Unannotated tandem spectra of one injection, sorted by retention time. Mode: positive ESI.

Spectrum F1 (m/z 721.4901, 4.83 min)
{184.0451, 95} {285.2247, 6} {311.2422, 8} {469.2722, 12} {493.2748, 22} {494.2804, 5} {495.2729, 6} {551.3286, 18} {552.3321, 5} {607.3918, 9} {608.3977, 4} {664.4606, 4} {685.4370, 10} {721.4903, 100}

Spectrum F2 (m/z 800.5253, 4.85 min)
{86.0516, 8} {146.9484, 67} {164.9612, 6} {184.0452, 36} {311.2420, 8} {439.2136, 6} {595.4714, 19} {596.4747, 8} {617.4544, 100} {618.4573, 44} {619.4607, 9} {741.4501, 50} {742.4533, 22} {800.5255, 55}

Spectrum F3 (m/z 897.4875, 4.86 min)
{533.2503, 3} {534.2560, 1} {575.2677, 2} {592.2659, 2} {593.2754, 6} {594.2787, 2} {607.2930, 1} {837.4670, 7} {838.4678, 3} {839.4615, 1} {865.4632, 1} {883.5423, 2} {895.5145, 1} {897.4875, 100}

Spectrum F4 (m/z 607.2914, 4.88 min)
{163.0816, 5} {184.0505, 1} {460.2174, 2} {461.2252, 3} {462.2258, 2} {505.2253, 2} {547.2689, 25} {548.2720, 10} {549.2736, 2} {575.2667, 2} {578.2565, 1} {579.2968, 2} {605.4183, 1} {607.2912, 100}

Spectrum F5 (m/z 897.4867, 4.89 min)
{184.0459, 15} {305.9649, 6} {533.2510, 5} {592.2719, 8} {593.2758, 24} {594.2630, 10} {625.2641, 4} {717.4913, 5} {718.4844, 4} {837.4584, 7} {838.4642, 4} {894.4955, 6} {895.5112, 5} {897.4874, 100}

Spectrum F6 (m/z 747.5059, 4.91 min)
{167.0253, 4} {184.0457, 27} {241.0722, 2} {299.0453, 5} {300.0466, 5} {301.0436, 7} {302.0448, 3} {359.0176, 2} {361.0148, 5} {491.2564, 19} {492.2605, 5} {497.3060, 9} {498.3075, 2} {747.5060, 100}

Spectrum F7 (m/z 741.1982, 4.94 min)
{149.0119, 12} {167.0254, 41} {184.0446, 18} {225.0202, 18} {239.0730, 28} {281.0324, 12} {299.0454, 100} {300.0465, 27} {301.0439, 15} {344.9638, 18} {355.0570, 13} {359.0165, 49} {360.0174, 16} {415.0292, 17}

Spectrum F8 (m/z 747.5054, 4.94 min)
{146.9474, 14} {184.0447, 100} {239.0713, 4} {299.0450, 7} {300.0452, 5} {301.0461, 4} {361.0172, 5} {491.2567, 17} {492.2593, 4} {497.3035, 10} {565.4208, 8} {567.4391, 4} {691.4321, 5} {747.5054, 82}

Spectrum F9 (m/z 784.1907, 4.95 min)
{184.0452, 100} {185.0487, 29} {186.0503, 10} {780.5511, 5} {781.1924, 16} {782.1910, 15} {784.1887, 8}

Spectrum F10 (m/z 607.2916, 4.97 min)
{123.0031, 2} {291.1018, 2} {459.2044, 3} {460.2138, 3} {461.2241, 4} {547.2667, 31} {548.2683, 13} {549.2744, 2} {575.2641, 2} {578.2465, 2} {579.2969, 3} {605.3059, 2} {605.4171, 3} {607.2903, 100}

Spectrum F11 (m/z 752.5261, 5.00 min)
{146.9482, 15} {184.0451, 100} {185.0493, 5} {545.4516, 7} {567.4394, 7} {568.4401, 4} {691.4337, 6} {749.5228, 6} {750.5170, 10} {752.5259, 6}

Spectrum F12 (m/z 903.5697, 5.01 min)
{503.2391, 14} {537.2458, 20} {538.2532, 48} {539.2604, 14} {565.2435, 36} {566.2468, 13} {581.2789, 15} {607.2534, 25} {625.2653, 100} {626.2707, 43} {627.2690, 10} {885.5563, 25} {886.5645, 19} {903.5681, 84}

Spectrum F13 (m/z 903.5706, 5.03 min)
{503.2415, 12} {537.2490, 17} {538.2531, 37} {539.2585, 13} {565.2431, 33} {566.2479, 13} {581.2775, 12} {607.2535, 18} {625.2651, 100} {626.2697, 43} {885.5601, 26} {886.5648, 16} {900.5052, 13} {903.5721, 87}

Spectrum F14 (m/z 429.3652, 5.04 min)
{121.0641, 8} {137.0590, 14} {149.0633, 20} {163.0811, 22} {165.0603, 100} {166.0642, 17} {175.0806, 7} {177.0623, 22} {187.0828, 7} {191.0781, 13} {201.0998, 9} {205.0993, 10} {219.1137, 11} {429.3681, 16}

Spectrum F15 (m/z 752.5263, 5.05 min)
{86.0516, 3} {146.9482, 20} {184.0454, 100} {185.0488, 4} {545.4542, 7} {546.4548, 3} {567.4375, 13} {568.4395, 6} {691.4337, 9} {692.4389, 3} {750.5083, 9} {752.5249, 4}

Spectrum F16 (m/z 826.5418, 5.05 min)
{86.0515, 8} {146.9486, 62} {164.9613, 5} {166.0661, 7} {184.0452, 100} {621.4895, 16} {622.4909, 5} {643.4711, 83} {644.4749, 38} {645.4789, 7} {767.4639, 43} {768.4692, 20} {769.4673, 6} {826.5444, 45}

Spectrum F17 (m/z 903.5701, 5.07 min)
{503.2393, 14} {537.2466, 18} {538.2542, 38} {539.2568, 12} {565.2421, 32} {566.2466, 16} {581.2729, 14} {607.2553, 20} {625.2664, 100} {626.2687, 41} {885.5596, 24} {886.5630, 16} {900.5045, 27} {903.5704, 82}

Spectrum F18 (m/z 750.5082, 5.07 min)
{86.0513, 5} {146.9483, 35} {184.0455, 100} {185.0476, 4} {545.4531, 16} {546.4594, 6} {567.4373, 32} {568.4402, 10} {691.4335, 21} {692.4363, 8} {693.4429, 3} {750.5090, 17}

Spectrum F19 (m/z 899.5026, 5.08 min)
{503.2400, 11} {521.2480, 7} {537.2469, 18} {538.2533, 35} {565.2430, 33} {566.2471, 8} {581.2745, 12} {607.2545, 18} {624.2549, 10} {625.2652, 100} {626.2691, 25} {885.5613, 25} {886.5615, 12} {899.5027, 95}

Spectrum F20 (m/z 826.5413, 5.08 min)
{124.0491, 7} {146.9483, 55} {164.9633, 7} {166.0673, 7} {184.0452, 100} {621.4854, 19} {622.4931, 6} {643.4706, 68} {644.4750, 36} {645.4785, 9} {767.4670, 33} {768.4714, 15} {769.4734, 6} {826.5422, 41}

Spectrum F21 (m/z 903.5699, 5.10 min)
{503.2400, 12} {537.2462, 17} {538.2538, 36} {539.2578, 13} {565.2421, 35} {566.2474, 14} {581.2727, 11} {607.2551, 19} {625.2656, 100} {626.2689, 39} {885.5596, 24} {886.5624, 15} {900.5034, 14} {903.5699, 83}

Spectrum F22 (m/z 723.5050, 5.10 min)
{124.9618, 1} {184.0453, 39} {285.2259, 1} {311.2431, 2} {469.2716, 8} {470.2740, 2} {495.2876, 16} {496.2904, 4} {551.3297, 2} {607.3950, 1} {685.4365, 1} {723.5051, 100}

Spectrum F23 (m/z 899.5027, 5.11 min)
{503.2393, 13} {521.2493, 8} {537.2455, 18} {538.2538, 38} {565.2435, 35} {566.2452, 11} {581.2742, 11} {607.2544, 18} {624.2576, 10} {625.2657, 100} {626.2691, 24} {885.5600, 28} {886.5640, 12} {899.5030, 63}

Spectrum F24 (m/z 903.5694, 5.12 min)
{503.2393, 14} {537.2462, 19} {538.2533, 42} {539.2567, 12} {565.2426, 37} {566.2471, 16} {581.2742, 12} {607.2534, 20} {625.2651, 100} {626.2685, 41} {885.5584, 25} {886.5618, 14} {900.5066, 11} {903.5688, 86}

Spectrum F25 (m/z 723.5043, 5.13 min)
{124.9622, 4} {184.0449, 100} {311.2426, 11} {495.2729, 4} {551.3253, 4} {723.5040, 21}

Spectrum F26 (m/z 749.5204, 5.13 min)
{146.9480, 5} {184.0452, 12} {237.1987, 1} {311.2423, 3} {473.3040, 1} {495.2881, 23} {496.2906, 7} {497.2928, 1} {545.4553, 2} {567.4373, 5} {568.4401, 2} {691.4340, 3} {692.4401, 1} {749.5206, 100}

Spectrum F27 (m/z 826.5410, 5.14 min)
{146.9483, 64} {164.9611, 8} {166.0664, 9} {184.0450, 77} {185.0488, 7} {337.2594, 6} {621.4852, 16} {643.4690, 100} {644.4753, 42} {645.4769, 12} {767.4656, 48} {768.4693, 22} {769.4731, 5} {826.5415, 54}

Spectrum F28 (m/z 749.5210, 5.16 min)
{86.0519, 2} {146.9477, 17} {184.0450, 14} {311.2431, 3} {495.2879, 21} {496.2904, 6} {545.4537, 8} {546.4565, 3} {567.4365, 16} {568.4401, 7} {569.4455, 2} {691.4318, 11} {692.4372, 5} {749.5206, 100}

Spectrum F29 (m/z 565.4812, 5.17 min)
{95.0426, 8} {107.0455, 9} {109.0612, 21} {119.0473, 8} {121.0640, 12} {135.0815, 16} {139.0771, 7} {157.0687, 10} {219.1866, 8} {311.2425, 100} {312.2478, 24} {313.2567, 14} {547.4718, 21} {548.4675, 10}

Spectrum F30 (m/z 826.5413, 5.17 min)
{86.0514, 7} {146.9482, 71} {165.0820, 5} {184.0455, 37} {337.2599, 6} {465.2297, 8} {621.4895, 21} {622.4883, 7} {643.4694, 100} {644.4742, 52} {645.4766, 12} {767.4669, 53} {768.4700, 26} {826.5417, 51}

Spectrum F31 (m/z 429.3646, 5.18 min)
{109.0604, 4} {135.0446, 5} {137.0609, 7} {149.0628, 17} {163.0810, 22} {165.0600, 100} {166.0639, 10} {175.0836, 7} {177.0617, 25} {191.0792, 19} {192.0838, 4} {205.0957, 17} {219.1153, 9} {429.3665, 7}

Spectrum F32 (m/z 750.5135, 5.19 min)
{86.0511, 6} {146.9485, 46} {184.0446, 35} {493.2724, 27} {494.2748, 8} {495.2856, 8} {497.3027, 13} {545.4534, 18} {546.4553, 5} {567.4371, 40} {568.4387, 14} {691.4326, 22} {692.4341, 9} {750.5211, 100}

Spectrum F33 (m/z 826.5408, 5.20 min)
{86.0515, 8} {146.9483, 71} {184.0448, 38} {337.2643, 6} {465.2308, 5} {621.4899, 18} {622.4899, 9} {643.4705, 100} {644.4728, 46} {645.4754, 11} {767.4655, 43} {768.4681, 25} {769.4670, 5} {826.5391, 51}

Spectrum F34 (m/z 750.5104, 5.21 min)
{86.0515, 10} {146.9482, 100} {164.9621, 9} {184.0452, 55} {493.2721, 18} {497.3033, 11} {545.4542, 32} {546.4557, 17} {567.4373, 81} {568.4390, 34} {569.4421, 8} {691.4331, 52} {692.4379, 22} {750.5146, 92}

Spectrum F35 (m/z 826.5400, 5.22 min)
{86.0518, 5} {146.9480, 68} {164.9616, 9} {166.0679, 5} {184.0455, 25} {621.4872, 20} {622.4946, 9} {643.4681, 100} {644.4722, 46} {645.4766, 13} {767.4667, 47} {768.4684, 23} {769.4730, 5} {826.5422, 49}

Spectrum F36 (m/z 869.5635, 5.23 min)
{184.0464, 4} {533.2513, 16} {534.2554, 6} {592.2667, 34} {593.2743, 100} {594.2789, 43} {595.2809, 8} {869.5644, 34}

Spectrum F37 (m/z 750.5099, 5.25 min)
{86.0521, 7} {146.9481, 88} {164.9600, 11} {184.0448, 56} {493.2722, 24} {494.2729, 7} {497.3008, 16} {545.4542, 32} {546.4558, 11} {567.4368, 84} {568.4389, 33} {691.4324, 48} {692.4369, 20} {750.5176, 100}

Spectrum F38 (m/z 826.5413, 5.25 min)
{146.9483, 72} {164.9613, 6} {165.0827, 7} {166.0664, 5} {184.0457, 34} {621.4904, 17} {622.4926, 8} {643.4705, 100} {644.4726, 47} {645.4754, 9} {767.4639, 50} {768.4708, 25} {769.4718, 5} {826.5393, 50}

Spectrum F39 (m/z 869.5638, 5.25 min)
{184.0458, 6} {533.2501, 14} {534.2556, 4} {592.2661, 26} {593.2748, 100} {594.2781, 34} {595.2822, 8} {869.5634, 24}

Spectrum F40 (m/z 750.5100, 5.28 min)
{86.0509, 8} {146.9483, 100} {164.9619, 12} {184.0448, 38} {493.2713, 7} {497.3026, 6} {545.4534, 36} {546.4554, 15} {567.4366, 90} {568.4417, 34} {569.4438, 6} {691.4337, 48} {692.4371, 20} {750.5131, 66}

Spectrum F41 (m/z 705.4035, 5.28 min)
{184.0442, 42} {185.0464, 3} {355.0546, 3} {519.4391, 5} {533.2518, 6} {534.2573, 3} {593.2748, 5} {605.4230, 6} {607.3881, 5} {645.3816, 21} {646.3875, 10} {703.3972, 4} {703.5015, 3} {705.4019, 100}

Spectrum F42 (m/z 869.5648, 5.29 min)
{184.0444, 5} {207.1000, 3} {533.2503, 14} {591.2595, 4} {592.2656, 25} {593.2762, 100} {594.2800, 39} {595.2847, 7} {869.5662, 24}

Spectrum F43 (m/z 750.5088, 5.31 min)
{86.0519, 11} {146.9483, 100} {164.9612, 10} {184.0454, 42} {439.2133, 5} {545.4554, 37} {546.4575, 16} {567.4362, 86} {568.4413, 32} {569.4446, 10} {691.4335, 55} {692.4377, 22} {693.4486, 6} {750.5095, 61}

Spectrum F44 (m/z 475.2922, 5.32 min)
{147.0839, 3} {174.9880, 3} {251.0269, 100} {252.0311, 13} {269.0377, 4} {307.0939, 93} {308.0969, 19} {363.1607, 84} {364.1634, 19} {365.1683, 4} {419.2286, 6} {473.3450, 6}

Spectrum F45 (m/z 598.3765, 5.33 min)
{122.0591, 43} {123.0600, 5} {124.0494, 100} {125.0525, 10} {127.0861, 3} {237.0892, 3} {307.0920, 4} {363.1606, 4} {595.3822, 3} {596.3813, 3}

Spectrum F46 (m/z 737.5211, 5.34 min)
{90.9968, 1} {184.0466, 5} {185.0493, 2} {194.9767, 9} {198.9477, 2} {311.2422, 1} {483.2871, 9} {484.2910, 3} {495.2887, 17} {496.2904, 4} {497.2961, 1} {545.4571, 1} {735.4191, 2} {737.5215, 100}

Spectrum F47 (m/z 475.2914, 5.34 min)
{251.0260, 100} {252.0284, 11} {307.0942, 96} {308.0980, 17} {309.1018, 3} {363.1613, 76} {364.1648, 19} {419.2263, 5} {473.3382, 5}

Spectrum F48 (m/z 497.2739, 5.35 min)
{124.0498, 3} {179.0380, 4} {193.0537, 3} {195.0759, 2} {196.0784, 3} {223.0735, 2} {235.1078, 2} {237.0872, 7} {385.1435, 5} {441.2108, 24} {442.2114, 12} {454.3242, 2} {495.2432, 5} {497.2740, 100}

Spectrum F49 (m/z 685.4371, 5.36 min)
{88.0686, 2} {97.0619, 2} {165.0837, 2} {207.1006, 2} {209.0538, 2} {212.1037, 2} {253.1211, 2} {309.1176, 2} {329.1463, 3} {547.4712, 10} {548.4623, 3} {682.5698, 3} {683.4379, 5} {685.4367, 100}

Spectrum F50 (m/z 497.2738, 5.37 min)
{121.0241, 4} {181.0549, 3} {197.0500, 3} {237.0859, 3} {251.1135, 3} {253.0804, 3} {311.1313, 3} {385.1461, 3} {441.2061, 29} {442.2149, 6} {494.2781, 3} {495.2448, 3} {495.2808, 3} {497.2737, 100}

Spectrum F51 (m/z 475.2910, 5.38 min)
{147.0827, 4} {251.0255, 96} {252.0269, 18} {307.0943, 100} {308.0970, 17} {348.1227, 3} {363.1607, 74} {364.1606, 15} {419.2270, 7} {473.3466, 7}

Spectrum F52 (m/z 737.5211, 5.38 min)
{176.9624, 7} {184.0455, 52} {185.0475, 10} {194.9763, 93} {198.9491, 22} {311.2402, 8} {483.2880, 11} {495.2919, 20} {496.2891, 11} {545.4523, 15} {547.4675, 12} {567.4352, 7} {735.4194, 15} {737.5200, 100}

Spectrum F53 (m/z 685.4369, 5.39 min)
{120.9272, 4} {123.0037, 3} {124.0464, 2} {181.0562, 3} {193.0548, 2} {277.1245, 2} {299.0487, 3} {369.1775, 3} {385.1708, 2} {547.4721, 8} {548.4695, 3} {682.5629, 4} {683.4357, 6} {685.4378, 100}

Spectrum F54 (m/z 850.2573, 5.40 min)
{167.0249, 10} {223.0398, 20} {284.9922, 18} {299.0452, 42} {300.0465, 12} {355.0577, 100} {356.0590, 33} {357.0555, 20} {359.0163, 40} {360.0178, 12} {371.0904, 37} {372.0917, 11} {429.0804, 27} {430.0823, 12}

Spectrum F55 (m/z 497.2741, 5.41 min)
{80.0025, 7} {111.0381, 6} {123.0044, 10} {137.0211, 5} {181.0553, 6} {197.0533, 5} {209.0562, 6} {237.0881, 8} {251.1038, 5} {293.1154, 6} {385.1435, 5} {441.2110, 34} {495.2363, 8} {497.2762, 100}

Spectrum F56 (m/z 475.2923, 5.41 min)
{195.0737, 3} {251.0268, 93} {251.1115, 3} {252.0292, 13} {255.1009, 3} {307.0941, 100} {308.0990, 23} {309.1002, 3} {363.1609, 61} {364.1633, 21} {419.2306, 4} {473.2386, 4} {473.3416, 10}

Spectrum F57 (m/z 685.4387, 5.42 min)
{123.0032, 3} {163.9760, 3} {195.0717, 2} {223.0668, 2} {239.0629, 2} {267.1006, 4} {311.2409, 2} {365.1450, 2} {443.2182, 2} {547.4666, 10} {548.4766, 3} {683.3544, 2} {683.4344, 7} {685.4380, 100}

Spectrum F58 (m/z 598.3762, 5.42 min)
{119.0474, 4} {122.0588, 46} {123.0079, 4} {123.0632, 5} {124.0494, 100} {125.0523, 11} {151.0405, 4} {159.0882, 6} {297.1162, 4} {313.2601, 4} {323.1300, 5} {363.1620, 5} {595.4695, 5} {596.5125, 4}

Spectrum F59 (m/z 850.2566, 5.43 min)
{223.0404, 24} {225.0194, 11} {284.9924, 23} {299.0453, 46} {300.0458, 12} {355.0575, 100} {356.0585, 33} {357.0561, 19} {359.0168, 42} {360.0165, 13} {371.0896, 34} {372.0910, 12} {429.0808, 22} {445.1128, 10}

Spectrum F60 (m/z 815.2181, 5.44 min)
{167.0245, 46} {225.0195, 24} {239.0726, 62} {240.0748, 21} {284.9928, 27} {299.0451, 79} {300.0473, 18} {344.9625, 16} {355.0579, 100} {356.0586, 31} {357.0563, 20} {359.0161, 42} {360.0180, 17} {415.0273, 20}

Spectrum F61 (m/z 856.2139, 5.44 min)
{223.0390, 22} {299.0466, 29} {300.0468, 23} {301.0435, 21} {355.0574, 52} {356.0583, 44} {357.0560, 64} {358.0563, 27} {359.0156, 25} {360.0172, 20} {361.0136, 27} {373.0855, 20} {431.0792, 16} {856.2136, 100}

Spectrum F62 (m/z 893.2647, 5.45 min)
{167.0247, 15} {223.0402, 17} {239.0728, 22} {284.9919, 19} {299.0454, 43} {300.0437, 14} {355.0574, 100} {356.0587, 32} {357.0544, 20} {359.0166, 44} {360.0162, 14} {371.0913, 23} {373.0740, 14} {429.0786, 27}

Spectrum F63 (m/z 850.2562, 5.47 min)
{167.0253, 11} {184.0447, 13} {223.0406, 23} {284.9924, 16} {299.0459, 46} {300.0446, 13} {355.0580, 100} {356.0588, 35} {357.0568, 24} {359.0175, 47} {360.0175, 14} {371.0901, 31} {373.0716, 13} {429.0812, 26}

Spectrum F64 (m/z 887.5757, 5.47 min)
{531.2350, 13} {532.2426, 5} {549.2461, 9} {559.2303, 10} {591.2582, 100} {592.2633, 37} {593.2686, 9} {608.2626, 15} {609.2698, 45} {610.2728, 17} {611.2783, 5} {869.5641, 7} {870.5651, 6} {887.5754, 21}

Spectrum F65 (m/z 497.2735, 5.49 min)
{123.0424, 9} {195.0714, 15} {197.0549, 11} {209.0564, 12} {223.0703, 11} {235.1113, 14} {237.0880, 12} {239.0671, 16} {251.0699, 10} {251.1050, 13} {323.1269, 10} {441.2132, 29} {495.2377, 12} {497.2748, 100}

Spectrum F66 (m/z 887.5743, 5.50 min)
{531.2350, 10} {532.2372, 5} {548.2410, 6} {549.2457, 9} {559.2314, 9} {591.2581, 100} {592.2627, 40} {593.2658, 8} {608.2610, 14} {609.2699, 47} {610.2723, 19} {869.5620, 8} {870.5717, 5} {887.5734, 16}

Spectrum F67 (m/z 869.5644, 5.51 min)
{135.0840, 3} {184.0461, 6} {531.2344, 7} {532.2432, 3} {591.2596, 92} {592.2620, 39} {593.2690, 9} {867.4821, 8} {867.5844, 3} {869.5636, 100}

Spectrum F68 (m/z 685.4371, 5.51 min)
{109.0605, 3} {137.0254, 3} {162.9502, 3} {181.0579, 3} {184.0433, 3} {335.1631, 3} {522.4520, 3} {547.4624, 11} {552.3277, 3} {589.4236, 4} {683.3679, 4} {683.4387, 8} {683.5657, 4} {685.4396, 100}

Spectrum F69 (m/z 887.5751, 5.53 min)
{531.2372, 12} {532.2407, 4} {548.2402, 4} {549.2455, 8} {559.2330, 10} {591.2595, 100} {592.2620, 39} {593.2658, 8} {608.2621, 15} {609.2701, 48} {610.2744, 19} {869.5640, 10} {870.5641, 6} {887.5750, 18}

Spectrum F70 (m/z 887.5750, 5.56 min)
{531.2355, 13} {532.2386, 4} {549.2462, 9} {559.2318, 10} {560.2348, 4} {591.2592, 100} {592.2621, 40} {593.2659, 9} {608.2621, 15} {609.2700, 48} {610.2737, 19} {869.5640, 10} {870.5670, 6} {887.5750, 21}

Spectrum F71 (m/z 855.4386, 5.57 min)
{184.0453, 17} {327.1791, 3} {345.1909, 9} {399.2406, 14} {400.2434, 4} {625.2681, 5} {629.4177, 100} {630.4224, 46} {631.4223, 10} {853.4869, 3} {855.4360, 9}

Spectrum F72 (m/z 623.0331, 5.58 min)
{331.9378, 9} {351.9514, 6} {393.9589, 21} {413.9668, 12} {415.9619, 9} {455.9808, 20} {475.9871, 17} {477.9843, 38} {478.9856, 7} {540.0034, 100} {541.0040, 8} {545.3961, 6} {558.0141, 29} {623.0316, 100}

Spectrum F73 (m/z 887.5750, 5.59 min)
{531.2353, 12} {532.2383, 4} {549.2465, 9} {559.2323, 10} {591.2592, 100} {592.2625, 41} {593.2654, 8} {608.2623, 15} {609.2700, 49} {610.2729, 18} {611.2756, 4} {869.5633, 10} {870.5670, 7} {887.5751, 21}

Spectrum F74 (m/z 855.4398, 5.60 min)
{184.0442, 15} {325.2020, 4} {327.1814, 3} {345.1942, 6} {399.2407, 11} {400.2490, 3} {571.2181, 3} {625.2616, 5} {629.4171, 100} {630.4210, 43} {631.4238, 10} {853.4755, 4} {855.4426, 8}

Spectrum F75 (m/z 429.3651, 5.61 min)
{135.0453, 4} {137.0610, 5} {149.0632, 12} {163.0809, 16} {165.0605, 100} {166.0641, 12} {175.0831, 6} {177.0621, 18} {191.0795, 15} {201.1018, 4} {205.0969, 17} {219.1143, 7} {233.1306, 4} {429.3655, 12}

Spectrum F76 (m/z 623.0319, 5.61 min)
{331.9413, 8} {351.9497, 5} {393.9615, 18} {413.9669, 8} {415.9624, 11} {455.9796, 13} {457.9762, 5} {475.9861, 19} {477.9834, 33} {478.9871, 5} {540.0031, 88} {541.0070, 9} {558.0134, 31} {623.0323, 100}

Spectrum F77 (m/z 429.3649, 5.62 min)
{137.0611, 6} {149.0630, 12} {163.0810, 16} {165.0604, 100} {166.0641, 11} {175.0829, 6} {177.0621, 17} {187.0837, 4} {191.0793, 15} {201.1019, 4} {205.0969, 17} {219.1143, 9} {233.1310, 4} {429.3650, 12}

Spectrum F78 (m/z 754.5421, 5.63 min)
{184.0453, 100} {185.0487, 5} {495.2897, 5} {497.3046, 4} {751.5376, 31} {752.5396, 20} {754.5450, 6}

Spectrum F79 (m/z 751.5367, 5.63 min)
{184.0451, 100} {185.0480, 4} {495.2878, 11} {497.3038, 8} {751.5369, 71}

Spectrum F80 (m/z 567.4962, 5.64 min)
{95.0427, 11} {109.0612, 11} {121.0639, 9} {123.0783, 9} {135.0816, 9} {219.1866, 10} {237.1998, 9} {282.2625, 10} {311.2431, 100} {312.2466, 17} {313.2592, 97} {314.2607, 23} {549.4853, 19} {550.4888, 10}

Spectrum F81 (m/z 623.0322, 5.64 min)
{289.9246, 6} {311.9319, 6} {331.9394, 14} {351.9466, 8} {393.9590, 21} {413.9695, 14} {415.9633, 11} {455.9797, 18} {475.9880, 24} {477.9836, 39} {540.0026, 100} {541.0064, 13} {558.0145, 34} {623.0316, 95}

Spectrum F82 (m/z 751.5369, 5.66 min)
{184.0451, 100} {185.0483, 4} {495.2884, 6} {751.5359, 29}

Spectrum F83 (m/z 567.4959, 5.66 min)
{109.0615, 26} {119.0474, 16} {145.0680, 16} {157.0686, 18} {159.0844, 14} {197.1062, 17} {205.1325, 23} {282.2619, 26} {310.2942, 20} {311.2430, 79} {312.2480, 17} {313.2583, 100} {314.2593, 15} {549.4834, 19}

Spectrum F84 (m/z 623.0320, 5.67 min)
{289.9241, 5} {331.9388, 8} {351.9470, 9} {393.9599, 19} {413.9688, 13} {415.9631, 12} {455.9823, 19} {475.9881, 20} {477.9840, 32} {540.0033, 82} {541.0052, 12} {558.0148, 28} {559.0168, 6} {623.0327, 100}

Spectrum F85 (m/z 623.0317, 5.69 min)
{287.9291, 5} {331.9395, 7} {351.9489, 7} {353.9437, 6} {393.9615, 19} {413.9681, 14} {415.9616, 10} {455.9835, 16} {475.9883, 20} {477.9847, 33} {540.0031, 92} {541.0057, 9} {558.0147, 28} {623.0327, 100}

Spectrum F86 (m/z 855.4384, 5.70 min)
{184.0441, 14} {345.1918, 9} {399.2414, 14} {625.2640, 4} {629.4177, 100} {630.4225, 45} {631.4313, 17} {632.4384, 4} {853.4305, 6} {855.4359, 9}

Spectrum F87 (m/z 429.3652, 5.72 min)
{137.0596, 5} {149.0623, 12} {163.0807, 14} {164.0526, 6} {165.0603, 100} {166.0647, 8} {173.1035, 4} {175.0824, 6} {177.0620, 16} {177.0979, 4} {191.0795, 13} {205.0975, 16} {219.1135, 7} {429.3653, 9}

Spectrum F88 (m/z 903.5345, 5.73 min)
{311.2425, 4} {575.2650, 3} {591.2571, 9} {592.2620, 5} {593.2755, 5} {594.2745, 3} {609.2704, 4} {610.2726, 2} {626.2756, 2} {627.2812, 3} {843.5106, 7} {844.5169, 3} {901.5539, 3} {903.5339, 100}

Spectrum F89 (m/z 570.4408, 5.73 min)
{109.0608, 100} {119.0476, 52} {121.0632, 48} {123.0794, 32} {124.0497, 22} {133.0660, 30} {143.0525, 23} {145.0681, 25} {147.0834, 33} {157.0691, 30} {159.0846, 26} {173.1021, 25} {183.0905, 20} {197.1043, 21}

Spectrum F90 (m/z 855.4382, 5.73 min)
{184.0458, 17} {305.1943, 4} {345.1909, 7} {347.2091, 4} {399.2417, 22} {400.2479, 4} {625.2676, 5} {629.4187, 100} {630.4219, 39} {631.4334, 66} {632.4341, 23} {633.4426, 5} {853.4244, 11} {855.4358, 10}

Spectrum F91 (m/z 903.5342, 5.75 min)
{311.2437, 3} {533.2521, 2} {575.2613, 2} {591.2564, 2} {593.2769, 6} {594.2772, 2} {609.2672, 1} {667.3127, 3} {843.5131, 5} {844.5094, 2} {845.5164, 2} {869.5225, 1} {901.5511, 3} {903.5337, 100}

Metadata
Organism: Pseudo-nitzschia multistriata
Acquired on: impact HD
Run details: material: cells (endometabolome)
Title: Pseudo-nitzschia multistriata
